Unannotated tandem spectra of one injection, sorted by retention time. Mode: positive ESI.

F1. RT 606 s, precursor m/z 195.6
"mz","Height"
"88.7","19"
"124.7","21"
"158.6","17"
"161.6","21"
"162.6","100"
"163.5","87"
"176.9","71"
"179.6","28"
"180.6","94"
"195.8","18"

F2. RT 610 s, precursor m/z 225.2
"mz","Height"
"160.7","9"
"164.3","4"
"178.6","25"
"179.9","5"
"180.9","100"
"188.9","14"
"196.8","21"
"198.7","14"
"202.5","8"
"215.4","8"

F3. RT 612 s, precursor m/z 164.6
"mz","Height"
"89.8","27"
"105.0","25"
"120.8","25"
"131.7","72"
"132.4","73"
"133.5","27"
"146.8","50"
"149.7","94"
"150.7","100"
"164.9","69"

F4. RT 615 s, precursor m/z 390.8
"mz","Height"
"112.4","4"
"148.9","100"
"166.0","6"
"166.7","46"
"260.3","14"
"278.1","5"
"278.7","50"

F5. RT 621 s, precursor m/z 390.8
"mz","Height"
"112.5","3"
"148.9","100"
"166.7","48"
"260.3","21"
"278.1","4"
"278.7","63"

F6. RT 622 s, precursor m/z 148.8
"mz","Height"
"70.7","4"
"72.8","5"
"73.5","4"
"116.5","100"
"130.9","16"
"132.7","4"
"134.5","30"
"138.7","9"
"148.9","25"

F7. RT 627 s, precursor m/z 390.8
"mz","Height"
"112.6","6"
"148.9","100"
"166.1","4"
"166.7","59"
"258.8","3"
"260.3","26"
"278.1","6"
"278.7","72"

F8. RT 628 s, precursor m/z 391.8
"mz","Height"
"148.9","100"
"166.6","48"
"260.4","26"
"278.7","98"

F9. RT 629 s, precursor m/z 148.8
"mz","Height"
"55.7","6"
"93.0","8"
"104.4","7"
"116.5","100"
"120.7","14"
"130.8","6"
"133.5","13"
"134.6","55"
"138.5","14"
"148.9","36"

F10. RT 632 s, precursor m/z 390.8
"mz","Height"
"148.9","100"
"166.7","50"
"260.3","18"
"278.6","73"

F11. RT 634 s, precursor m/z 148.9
"mz","Height"
"98.7","3"
"101.8","6"
"106.7","4"
"116.6","100"
"120.7","16"
"130.4","14"
"134.6","29"
"148.8","29"

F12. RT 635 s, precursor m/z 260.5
"mz","Height"
"135.9","33"
"154.6","34"
"163.0","30"
"183.6","25"
"214.8","17"
"226.9","25"
"228.9","16"
"241.2","19"
"242.7","100"
"245.4","47"

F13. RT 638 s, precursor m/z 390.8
"mz","Height"
"148.9","100"
"166.7","54"
"259.7","5"
"260.5","16"
"278.7","63"

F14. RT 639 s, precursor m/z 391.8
"mz","Height"
"148.9","100"
"166.7","46"
"260.4","17"
"278.6","92"

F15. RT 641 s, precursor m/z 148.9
"mz","Height"
"107.7","12"
"116.5","100"
"120.3","12"
"120.9","8"
"129.6","20"
"132.5","21"
"133.7","34"
"134.6","87"
"138.7","18"
"148.9","34"

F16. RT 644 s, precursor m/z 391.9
"mz","Height"
"148.9","100"
"149.9","3"
"165.6","5"
"166.7","50"
"259.6","6"
"260.4","27"
"278.0","7"
"278.7","84"
"279.8","4"

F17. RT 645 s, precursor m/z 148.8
"mz","Height"
"58.8","5"
"72.8","9"
"92.5","6"
"104.8","6"
"115.7","14"
"116.6","100"
"129.5","7"
"130.7","15"
"134.5","25"
"148.7","23"

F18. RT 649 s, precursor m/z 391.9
"mz","Height"
"112.8","3"
"148.9","82"
"166.7","36"
"258.8","5"
"259.9","11"
"260.5","19"
"278.6","100"
"279.5","4"

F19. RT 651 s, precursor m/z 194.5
"mz","Height"
"88.8","10"
"119.5","12"
"161.6","77"
"162.7","18"
"166.8","27"
"176.6","28"
"179.5","100"
"180.4","13"
"192.8","9"
"194.6","22"

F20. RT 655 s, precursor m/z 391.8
"mz","Height"
"112.5","3"
"148.9","100"
"166.0","4"
"166.7","42"
"260.3","31"
"278.6","89"

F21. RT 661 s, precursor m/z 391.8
"mz","Height"
"112.5","5"
"148.9","100"
"166.6","58"
"259.7","12"
"260.4","24"
"278.6","96"
"279.6","4"

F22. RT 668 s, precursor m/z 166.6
"mz","Height"
"104.6","23"
"106.9","21"
"119.9","39"
"133.2","15"
"134.5","53"
"148.8","100"
"151.1","21"
"152.6","49"
"162.8","14"
"166.7","16"

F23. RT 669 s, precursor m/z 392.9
"mz","Height"
"148.9","100"
"149.9","47"
"150.8","8"
"166.7","56"
"167.7","25"
"259.6","10"
"260.6","20"
"261.5","49"
"278.7","50"
"279.7","81"

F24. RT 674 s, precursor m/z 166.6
"mz","Height"
"104.8","100"
"108.9","30"
"119.9","56"
"120.8","30"
"133.5","22"
"134.7","62"
"138.9","29"
"148.9","55"
"152.6","84"
"166.6","53"

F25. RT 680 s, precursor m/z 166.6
"mz","Height"
"104.9","10"
"106.6","10"
"120.0","42"
"120.8","8"
"133.8","16"
"134.7","36"
"138.7","16"
"148.8","29"
"152.4","100"
"166.6","7"

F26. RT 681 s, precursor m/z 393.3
"mz","Height"
"148.7","100"
"149.9","70"
"150.9","35"
"166.7","59"
"261.0","35"
"279.7","39"
"280.5","78"
"312.9","46"
"317.9","26"
"386.2","29"

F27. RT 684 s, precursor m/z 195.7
"mz","Height"
"127.7","8"
"132.8","11"
"147.5","6"
"163.5","100"
"167.0","10"
"176.2","8"
"176.8","9"
"180.6","52"
"181.6","51"
"195.9","9"

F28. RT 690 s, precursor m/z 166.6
"mz","Height"
"74.6","24"
"104.7","21"
"106.8","52"
"120.0","11"
"120.8","23"
"122.6","14"
"134.6","72"
"148.8","100"
"152.5","96"
"167.0","68"

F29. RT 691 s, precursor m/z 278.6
"mz","Height"
"119.9","5"
"148.4","8"
"166.2","5"
"189.9","8"
"202.5","9"
"204.5","100"
"222.1","27"
"234.4","16"
"263.8","10"
"264.6","3"

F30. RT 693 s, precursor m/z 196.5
"mz","Height"
"108.9","6"
"112.7","5"
"140.9","9"
"163.6","100"
"164.7","15"
"177.9","4"
"178.7","16"
"180.4","14"
"181.4","49"
"196.7","6"

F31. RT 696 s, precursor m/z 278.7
"mz","Height"
"149.0","100"
"166.6","36"
"179.7","18"
"204.5","83"
"217.5","49"
"221.9","5"
"260.5","43"
"264.3","11"
"267.9","6"
"272.4","22"

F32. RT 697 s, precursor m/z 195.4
"mz","Height"
"120.8","11"
"132.8","11"
"162.7","100"
"166.4","26"
"167.1","12"
"176.8","26"
"177.8","8"
"178.8","15"
"182.8","8"
"183.8","15"

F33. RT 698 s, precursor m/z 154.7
"mz","Height"
"93.0","64"
"94.9","18"
"98.6","25"
"108.6","87"
"110.4","22"
"111.5","19"
"117.5","74"
"122.7","66"
"140.1","31"
"154.9","100"

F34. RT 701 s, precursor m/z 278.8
"mz","Height"
"148.9","29"
"164.0","5"
"166.6","14"
"204.5","100"
"259.9","4"
"260.6","4"
"264.3","4"

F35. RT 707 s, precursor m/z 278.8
"mz","Height"
"96.3","10"
"134.9","12"
"140.7","7"
"148.8","21"
"164.7","11"
"204.5","100"
"250.7","10"
"261.0","9"
"264.0","57"
"278.8","12"

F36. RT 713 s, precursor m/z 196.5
"mz","Height"
"122.7","6"
"126.8","6"
"138.3","8"
"152.6","11"
"162.7","9"
"163.5","100"
"168.7","8"
"178.7","8"
"181.3","61"
"196.7","8"

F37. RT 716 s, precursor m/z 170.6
"mz","Height"
"110.5","13"
"123.7","11"
"126.6","15"
"135.0","12"
"138.7","51"
"142.8","10"
"151.4","16"
"152.6","100"
"156.4","16"
"170.6","14"

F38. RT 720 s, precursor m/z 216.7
"mz","Height"
"112.5","15"
"142.7","20"
"148.7","9"
"160.9","26"
"172.8","12"
"184.8","23"
"188.8","15"
"198.7","100"
"199.8","11"
"216.9","27"

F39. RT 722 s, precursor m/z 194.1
"mz","Height"
"135.9","9"
"138.6","5"
"147.8","8"
"153.0","10"
"161.7","70"
"175.8","6"
"176.6","14"
"177.5","19"
"178.4","35"
"179.5","100"

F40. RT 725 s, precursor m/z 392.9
"mz","Height"
"149.0","100"
"149.9","39"
"166.7","41"
"167.6","25"
"260.1","17"
"261.1","37"
"261.7","14"
"277.9","7"
"278.8","55"
"279.7","100"

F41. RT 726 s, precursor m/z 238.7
"mz","Height"
"116.4","12"
"148.8","10"
"161.7","8"
"162.7","100"
"168.7","9"
"191.5","9"
"192.9","9"
"220.7","28"
"222.9","17"
"224.2","30"

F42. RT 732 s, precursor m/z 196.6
"mz","Height"
"69.6","7"
"111.6","5"
"120.9","6"
"163.7","100"
"164.4","6"
"168.7","12"
"178.7","19"
"180.3","7"
"181.3","63"
"196.8","16"

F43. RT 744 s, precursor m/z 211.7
"mz","Height"
"99.7","15"
"148.9","100"
"150.0","20"
"151.9","14"
"166.7","69"
"168.1","24"
"182.8","27"
"192.6","30"
"197.2","13"
"208.9","15"

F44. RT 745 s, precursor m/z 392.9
"mz","Height"
"148.8","100"
"149.9","67"
"166.7","57"
"167.7","40"
"259.5","7"
"260.3","16"
"261.4","29"
"278.7","37"
"279.6","79"
"280.8","9"

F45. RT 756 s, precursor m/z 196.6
"mz","Height"
"96.8","8"
"114.9","6"
"122.3","5"
"136.7","5"
"163.6","100"
"164.8","18"
"168.6","8"
"178.9","12"
"179.8","8"
"181.4","59"

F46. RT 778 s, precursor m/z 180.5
"mz","Height"
"104.8","54"
"119.9","50"
"122.7","22"
"139.0","20"
"148.7","60"
"149.7","22"
"152.8","27"
"162.8","100"
"164.6","15"
"166.6","44"

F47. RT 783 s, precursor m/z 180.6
"mz","Height"
"98.7","8"
"104.9","7"
"122.8","7"
"123.5","29"
"133.8","13"
"144.9","12"
"148.9","48"
"162.8","100"
"166.3","13"
"168.2","14"

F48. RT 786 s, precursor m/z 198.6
"mz","Height"
"85.6","28"
"133.4","24"
"151.1","38"
"153.8","24"
"162.4","34"
"166.5","43"
"180.6","32"
"184.0","100"
"189.5","17"
"198.5","31"

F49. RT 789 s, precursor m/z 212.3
"mz","Height"
"112.8","13"
"146.8","13"
"147.9","33"
"148.8","11"
"149.8","100"
"153.1","17"
"154.8","11"
"167.0","23"
"176.9","73"
"194.8","47"

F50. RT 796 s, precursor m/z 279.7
"mz","Height"
"112.7","10"
"119.9","11"
"141.4","10"
"148.9","53"
"157.9","18"
"166.6","65"
"180.7","12"
"204.6","100"
"262.1","35"
"264.4","22"

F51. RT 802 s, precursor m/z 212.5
"mz","Height"
"112.7","19"
"126.7","23"
"128.9","32"
"167.1","27"
"179.9","22"
"184.3","18"
"194.2","21"
"194.9","100"
"210.7","30"
"212.3","19"

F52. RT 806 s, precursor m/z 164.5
"mz","Height"
"104.8","40"
"108.8","15"
"131.6","22"
"132.4","52"
"133.6","76"
"136.9","19"
"146.4","27"
"149.3","53"
"150.3","100"
"164.8","27"

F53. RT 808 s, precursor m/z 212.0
"mz","Height"
"152.6","18"
"164.8","35"
"166.8","67"
"167.7","68"
"169.6","23"
"176.3","33"
"184.3","31"
"194.5","26"
"197.3","100"
"211.6","49"

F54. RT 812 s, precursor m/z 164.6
"mz","Height"
"104.8","36"
"105.6","37"
"119.7","17"
"132.7","81"
"133.7","34"
"136.7","15"
"145.7","30"
"149.5","22"
"150.3","100"
"164.9","26"

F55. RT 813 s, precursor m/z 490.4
"mz","Height"
"226.0","11"
"263.0","8"
"266.6","100"
"284.2","3"
"377.9","5"
"378.8","54"
"408.8","28"
"454.8","8"
"460.7","12"
"472.9","8"

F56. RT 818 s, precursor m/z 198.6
"mz","Height"
"124.9","57"
"138.8","25"
"162.3","42"
"165.9","33"
"166.5","100"
"179.6","25"
"184.1","37"
"185.1","70"
"185.8","32"
"199.0","26"

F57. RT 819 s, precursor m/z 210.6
"mz","Height"
"69.7","20"
"122.9","11"
"148.6","100"
"150.4","10"
"152.9","10"
"154.9","7"
"166.5","18"
"182.8","15"
"192.5","22"
"210.6","23"

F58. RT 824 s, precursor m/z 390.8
"mz","Height"
"148.9","100"
"166.7","50"
"260.3","13"
"278.6","73"

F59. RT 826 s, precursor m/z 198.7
"mz","Height"
"85.8","51"
"100.9","22"
"154.6","40"
"162.8","59"
"166.7","76"
"180.7","100"
"181.7","32"
"184.3","28"
"186.8","33"
"198.8","54"

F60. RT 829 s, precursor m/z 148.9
"mz","Height"
"101.8","4"
"111.8","4"
"115.8","15"
"116.6","100"
"120.7","8"
"129.6","3"
"131.9","4"
"134.4","46"
"148.7","14"

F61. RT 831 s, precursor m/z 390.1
"mz","Height"
"149.1","26"
"150.4","10"
"161.6","29"
"166.5","49"
"294.3","58"
"348.5","100"
"357.3","28"
"371.3","53"
"372.8","23"

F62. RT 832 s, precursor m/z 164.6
"mz","Height"
"104.8","25"
"107.3","16"
"116.6","13"
"120.7","18"
"126.7","10"
"131.5","32"
"132.6","100"
"148.0","19"
"149.3","18"
"150.3","23"

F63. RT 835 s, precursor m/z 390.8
"mz","Height"
"112.4","4"
"148.9","100"
"166.7","50"
"260.3","23"
"278.0","4"
"278.7","75"

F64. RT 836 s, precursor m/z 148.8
"mz","Height"
"84.7","6"
"87.6","3"
"101.8","7"
"116.6","100"
"129.9","9"
"131.0","10"
"134.4","41"
"148.8","28"

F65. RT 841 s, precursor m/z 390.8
"mz","Height"
"148.9","100"
"166.6","63"
"259.7","4"
"260.5","20"
"278.7","84"

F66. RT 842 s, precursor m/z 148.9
"mz","Height"
"58.4","8"
"102.7","3"
"115.9","10"
"116.6","100"
"120.9","6"
"130.5","4"
"134.5","72"
"148.9","32"

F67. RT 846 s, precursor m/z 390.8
"mz","Height"
"148.9","100"
"166.0","3"
"166.6","50"
"260.2","17"
"278.7","79"

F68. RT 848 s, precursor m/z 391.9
"mz","Height"
"112.5","4"
"148.9","81"
"166.7","54"
"259.4","6"
"260.4","26"
"278.7","100"
"279.6","3"

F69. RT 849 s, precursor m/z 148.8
"mz","Height"
"84.7","5"
"101.7","7"
"104.4","7"
"115.8","10"
"116.6","100"
"120.8","3"
"130.4","6"
"132.8","10"
"134.5","75"
"148.8","48"

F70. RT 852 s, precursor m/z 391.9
"mz","Height"
"148.9","100"
"166.6","48"
"259.5","4"
"260.3","30"
"278.6","96"
"279.7","3"

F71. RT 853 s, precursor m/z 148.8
"mz","Height"
"116.5","100"
"129.8","4"
"133.2","9"
"134.4","49"
"138.8","3"
"141.5","10"
"148.8","49"

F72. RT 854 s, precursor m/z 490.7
"mz","Height"
"223.1","7"
"248.8","8"
"266.6","53"
"326.5","6"
"378.6","100"
"396.7","13"
"427.8","7"
"430.4","10"
"440.8","8"
"475.3","25"

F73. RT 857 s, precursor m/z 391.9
"mz","Height"
"148.9","100"
"166.7","51"
"260.3","27"
"278.6","87"
"279.7","5"

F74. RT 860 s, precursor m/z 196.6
"mz","Height"
"82.7","7"
"89.5","13"
"112.7","5"
"140.8","5"
"150.7","6"
"163.6","100"
"164.9","8"
"178.8","17"
"181.3","56"
"196.8","44"

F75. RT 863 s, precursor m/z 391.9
"mz","Height"
"148.9","100"
"149.9","4"
"166.7","50"
"258.1","3"
"259.5","8"
"260.4","34"
"278.6","89"

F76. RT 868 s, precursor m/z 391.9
"mz","Height"
"112.6","3"
"148.9","100"
"166.7","50"
"259.8","11"
"260.6","18"
"277.9","4"
"278.6","89"

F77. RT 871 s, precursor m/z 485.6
"mz","Height"
"186.1","27"
"260.8","18"
"316.8","14"
"337.0","17"
"340.7","7"
"452.4","100"
"466.6","85"
"474.4","34"
"485.9","58"

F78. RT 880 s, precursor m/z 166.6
"mz","Height"
"104.7","30"
"110.7","19"
"119.9","73"
"121.1","14"
"122.9","17"
"134.0","25"
"134.6","32"
"148.8","45"
"151.1","12"
"152.6","100"

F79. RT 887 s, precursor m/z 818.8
"mz","Height"
"467.4","100"
"533.4","32"
"629.1","12"
"656.6","48"
"678.6","6"
"757.8","17"
"792.3","18"
"799.0","8"
"800.4","32"
"808.2","25"

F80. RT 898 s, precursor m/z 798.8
"mz","Height"
"326.1","72"
"563.0","21"
"574.9","28"
"585.9","15"
"630.9","25"
"697.2","100"
"701.0","13"
"766.4","26"
"780.8","30"
"798.9","46"

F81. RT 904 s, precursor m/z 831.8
"mz","Height"
"266.7","15"
"268.6","13"
"280.8","11"
"284.7","38"
"298.4","44"
"342.4","11"
"354.7","100"
"358.4","35"
"502.5","12"
"800.2","15"

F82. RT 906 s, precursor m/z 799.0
"mz","Height"
"408.8","15"
"441.1","25"
"529.8","42"
"662.5","9"
"682.2","43"
"713.8","74"
"730.9","22"
"780.9","23"
"782.1","53"
"798.7","100"

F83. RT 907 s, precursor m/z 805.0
"mz","Height"
"412.4","12"
"413.1","100"
"414.1","87"
"432.3","8"
"563.3","9"
"680.6","14"
"740.9","8"
"760.7","6"
"786.1","11"
"804.7","19"

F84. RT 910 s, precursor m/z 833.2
"mz","Height"
"268.8","9"
"280.9","13"
"284.6","19"
"298.6","31"
"299.5","8"
"354.8","100"
"355.8","22"
"358.6","12"
"428.6","21"
"502.7","22"

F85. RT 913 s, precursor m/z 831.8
"mz","Height"
"266.9","9"
"268.8","14"
"280.9","9"
"284.6","35"
"298.5","61"
"344.3","8"
"354.8","100"
"358.6","18"
"414.8","10"
"811.2","8"

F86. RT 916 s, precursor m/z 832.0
"mz","Height"
"266.8","16"
"268.8","17"
"280.8","15"
"297.9","13"
"298.5","21"
"354.8","100"
"358.5","18"
"372.6","17"
"502.7","32"
"576.8","11"

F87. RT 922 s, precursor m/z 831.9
"mz","Height"
"266.8","39"
"268.7","25"
"284.5","43"
"297.5","18"
"298.4","76"
"344.6","18"
"354.7","100"
"358.5","42"
"428.8","33"
"704.7","12"

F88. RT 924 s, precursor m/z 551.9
"mz","Height"
"335.6","52"
"372.8","55"
"438.6","50"
"471.0","74"
"480.5","33"
"482.4","50"
"490.7","100"
"522.9","52"
"543.9","90"
"551.9","57"

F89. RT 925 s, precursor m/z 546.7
"mz","Height"
"213.5","27"
"424.2","34"
"433.9","30"
"451.5","31"
"515.4","34"
"517.6","100"
"528.3","51"
"530.3","99"
"531.7","30"
"547.0","68"

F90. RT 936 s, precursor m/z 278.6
"mz","Height"
"115.7","31"
"148.9","58"
"166.5","53"
"180.7","22"
"202.2","32"
"204.7","84"
"223.1","24"
"260.7","59"
"262.5","22"
"278.6","100"

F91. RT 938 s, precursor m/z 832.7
"mz","Height"
"266.7","10"
"268.8","18"
"282.4","10"
"298.4","31"
"344.5","9"
"354.8","100"
"358.4","25"
"386.4","14"
"428.7","19"
"502.7","21"

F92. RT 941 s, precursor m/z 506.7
"mz","Height"
"199.4","18"
"286.4","14"
"340.0","21"
"393.8","32"
"420.0","15"
"433.1","25"
"438.8","46"
"488.0","100"
"489.2","10"
"507.0","24"

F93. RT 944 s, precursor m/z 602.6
"mz","Height"
"439.8","100"
"468.5","79"
"490.4","18"
"510.0","90"
"539.0","35"
"539.9","7"
"541.9","17"
"585.2","55"
"585.8","100"

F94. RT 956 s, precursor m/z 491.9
"mz","Height"
"221.7","19"
"266.5","45"
"285.6","28"
"302.0","22"
"378.7","100"
"404.5","18"
"412.7","20"
"444.9","48"
"450.1","32"
"491.9","49"

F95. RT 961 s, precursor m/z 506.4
"mz","Height"
"271.7","30"
"327.0","100"
"364.0","26"
"368.5","55"
"403.1","81"
"435.1","27"
"450.7","56"
"476.0","57"
"488.0","85"
"506.3","68"

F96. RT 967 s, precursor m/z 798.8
"mz","Height"
"382.3","14"
"426.1","19"
"460.1","15"
"635.7","13"
"736.9","16"
"763.3","17"
"774.7","17"
"775.9","12"
"781.4","13"
"798.6","100"

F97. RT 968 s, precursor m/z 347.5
"mz","Height"
"165.9","31"
"180.9","27"
"222.8","44"
"234.8","73"
"256.6","32"
"257.5","29"
"300.8","30"
"315.4","34"
"316.7","100"
"318.9","29"

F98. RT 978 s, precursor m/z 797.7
"mz","Height"
"370.6","61"
"374.0","45"
"612.0","14"
"680.6","15"
"683.5","45"
"747.4","17"
"752.5","50"
"756.7","16"
"779.8","80"
"797.8","100"

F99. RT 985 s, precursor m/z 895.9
"mz","Height"
"446.7","42"
"490.6","25"
"784.2","66"
"801.6","48"
"808.6","39"
"831.1","25"
"845.5","37"
"850.0","56"
"863.9","100"
"871.7","64"

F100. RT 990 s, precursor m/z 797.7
"mz","Height"
"525.1","43"
"530.8","22"
"534.1","100"
"542.3","60"
"583.3","31"
"647.0","39"
"743.8","56"
"770.1","25"
"783.1","26"
"785.7","23"

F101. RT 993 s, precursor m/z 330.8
"mz","Height"
"166.7","5"
"184.8","3"
"216.6","5"
"228.9","3"
"294.9","100"
"298.0","14"
"312.7","67"
"313.6","5"

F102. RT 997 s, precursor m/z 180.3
"mz","Height"
"106.6","18"
"119.6","50"
"123.4","23"
"132.8","14"
"138.6","11"
"150.5","24"
"152.9","34"
"161.9","49"
"162.7","100"

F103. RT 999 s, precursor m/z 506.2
"mz","Height"
"170.6","26"
"225.5","34"
"389.4","28"
"390.5","45"
"433.0","100"
"466.5","30"
"481.3","64"
"487.3","15"
"488.3","83"
"506.2","22"

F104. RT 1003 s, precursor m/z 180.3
"mz","Height"
"94.7","14"
"104.7","7"
"120.9","7"
"122.8","20"
"124.6","12"
"138.9","8"
"148.0","17"
"162.5","100"
"165.5","11"
"180.7","43"

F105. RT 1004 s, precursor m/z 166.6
"mz","Height"
"84.5","10"
"96.9","19"
"104.7","8"
"119.8","73"
"130.8","12"
"133.3","25"
"134.6","59"
"148.9","57"
"152.5","100"
"166.8","21"

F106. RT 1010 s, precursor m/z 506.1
"mz","Height"
"245.4","31"
"292.7","21"
"309.9","25"
"394.6","42"
"458.9","23"
"473.9","100"
"477.7","23"
"487.9","87"
"488.8","44"
"506.3","50"

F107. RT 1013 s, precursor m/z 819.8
"mz","Height"
"328.7","71"
"372.0","62"
"501.0","74"
"610.0","24"
"665.1","37"
"685.3","97"
"787.7","45"
"789.0","88"
"796.3","100"
"801.2","33"

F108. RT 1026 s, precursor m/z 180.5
"mz","Height"
"96.8","21"
"120.8","20"
"122.5","22"
"143.9","23"
"147.9","19"
"152.7","31"
"162.7","62"
"165.8","21"
"166.7","17"
"180.6","100"

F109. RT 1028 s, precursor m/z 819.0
"mz","Height"
"423.9","25"
"428.5","46"
"454.4","100"
"668.2","100"
"678.3","58"
"720.5","35"
"729.0","52"
"738.1","50"
"781.0","47"
"804.2","44"

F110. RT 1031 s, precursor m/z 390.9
"mz","Height"
"148.9","100"
"166.7","48"
"180.6","4"
"259.9","11"
"260.6","12"
"278.6","69"

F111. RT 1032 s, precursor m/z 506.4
"mz","Height"
"274.4","80"
"309.9","48"
"380.3","31"
"402.7","25"
"420.4","25"
"438.8","46"
"480.5","17"
"489.7","22"
"492.7","16"
"506.6","100"

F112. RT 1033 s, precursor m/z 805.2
"mz","Height"
"413.0","100"
"414.0","62"
"496.4","6"
"590.8","9"
"616.8","6"
"702.2","12"
"733.0","12"
"780.1","9"
"802.7","6"
"805.0","27"

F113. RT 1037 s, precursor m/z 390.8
"mz","Height"
"112.6","3"
"148.9","100"
"162.8","4"
"166.7","43"
"260.4","18"
"278.7","67"

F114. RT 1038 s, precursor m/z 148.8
"mz","Height"
"104.8","8"
"115.9","6"
"116.5","100"
"129.6","4"
"134.5","32"
"148.9","13"

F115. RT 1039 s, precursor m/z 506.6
"mz","Height"
"282.5","26"
"300.7","43"
"351.5","29"
"400.0","50"
"402.7","100"
"415.4","31"
"426.7","36"
"460.9","66"
"488.0","43"
"489.2","28"

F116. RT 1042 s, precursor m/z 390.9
"mz","Height"
"148.9","100"
"162.9","3"
"166.6","58"
"180.6","3"
"260.3","20"
"278.6","74"

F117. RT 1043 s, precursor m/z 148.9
"mz","Height"
"116.5","100"
"129.9","7"
"133.8","4"
"134.6","33"
"148.8","38"

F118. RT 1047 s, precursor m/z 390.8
"mz","Height"
"112.4","4"
"148.9","100"
"166.7","44"
"260.4","18"
"278.7","65"

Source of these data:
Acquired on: LCQ Advantage
Preparation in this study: Culture extracts fractionated into seven fractions (A-G), each run in triplicate; LC-MS/MS on an LCQ Advantage ion trap.
Run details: treatment: taurolithocholic acid (TLCA); run type: medium control
Project: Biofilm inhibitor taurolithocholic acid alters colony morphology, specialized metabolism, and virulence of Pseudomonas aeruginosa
